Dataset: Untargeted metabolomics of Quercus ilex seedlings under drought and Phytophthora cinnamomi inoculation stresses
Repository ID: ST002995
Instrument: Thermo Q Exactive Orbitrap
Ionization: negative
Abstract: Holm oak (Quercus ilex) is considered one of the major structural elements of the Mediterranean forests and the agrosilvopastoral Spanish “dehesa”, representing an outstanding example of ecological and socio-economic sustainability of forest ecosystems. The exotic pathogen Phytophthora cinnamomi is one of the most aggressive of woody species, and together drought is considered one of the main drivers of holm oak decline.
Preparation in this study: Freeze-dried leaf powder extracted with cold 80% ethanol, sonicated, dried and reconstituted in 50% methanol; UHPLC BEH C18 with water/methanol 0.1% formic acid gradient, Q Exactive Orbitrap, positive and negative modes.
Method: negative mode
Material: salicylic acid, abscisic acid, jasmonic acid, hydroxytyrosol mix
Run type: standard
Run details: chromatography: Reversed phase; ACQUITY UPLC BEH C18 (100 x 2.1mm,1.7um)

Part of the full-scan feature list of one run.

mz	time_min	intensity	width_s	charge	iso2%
113.9853	10.60	1.4e5	4	-	-
666.1245	10.60	1.3e5	11	-	-
113.0054	10.60	1.2e5	11	-	-
789.8509	10.60	9.2e4	6	-	-
163.0035	10.60	8.9e4	10	-	-
572.8512	10.61	1.4e5	118	-	-
275.0384	10.61	1.1e5	10	-	-
112.9593	10.62	1.4e5	60	-	-
395.1779	10.62	1.3e5	16	-	-
219.0145	10.62	9.8e4	7	-	-
328.1831	10.64	4.7e5	20	-	-
665.1211	10.64	4.2e5	16	-	-
523.1292	10.64	3.4e5	16	-	-
367.2307	10.64	1.1e5	6	-	-
795.0791	10.64	9.9e4	8	-	-
383.1427	10.64	9.8e4	12	-	-
379.1557	10.65	1.3e6	8	1	-
597.1336	10.65	6.2e5	17	1	-
445.1430	10.65	3.0e5	19	-	-
591.1165	10.65	2.6e5	9	-	-
733.1079	10.65	2.6e5	16	-	-
197.0271	10.65	2.3e5	20	-	-
470.8819	10.65	1.7e5	18	-	-
81.2977	10.65	1.3e5	17	-	-
450.9129	10.65	1.2e5	12	-	-
111.9975	10.65	1.1e5	11	-	-
172.9411	10.65	1.1e5	7	-	-
145.9415	10.65	1.0e5	13	-	-
193.0603	10.65	9.9e4	12	-	-
670.3035	10.65	9.5e4	9	-	-
447.1433	10.66	4.8e5	9	1	-
515.1305	10.66	3.0e5	10	-	-
322.4231	10.66	1.1e5	9	-	-
279.1633	10.68	5.4e5	3	-	-
100.9300	10.68	2.1e5	210	-	-
583.1180	10.68	1.8e5	6	-	-
727.0916	10.68	1.5e5	8	-	-
594.8124	10.68	1.1e5	12	-	-
530.1493	10.69	2.7e5	18	-	-
801.0955	10.69	2.0e5	18	-	-
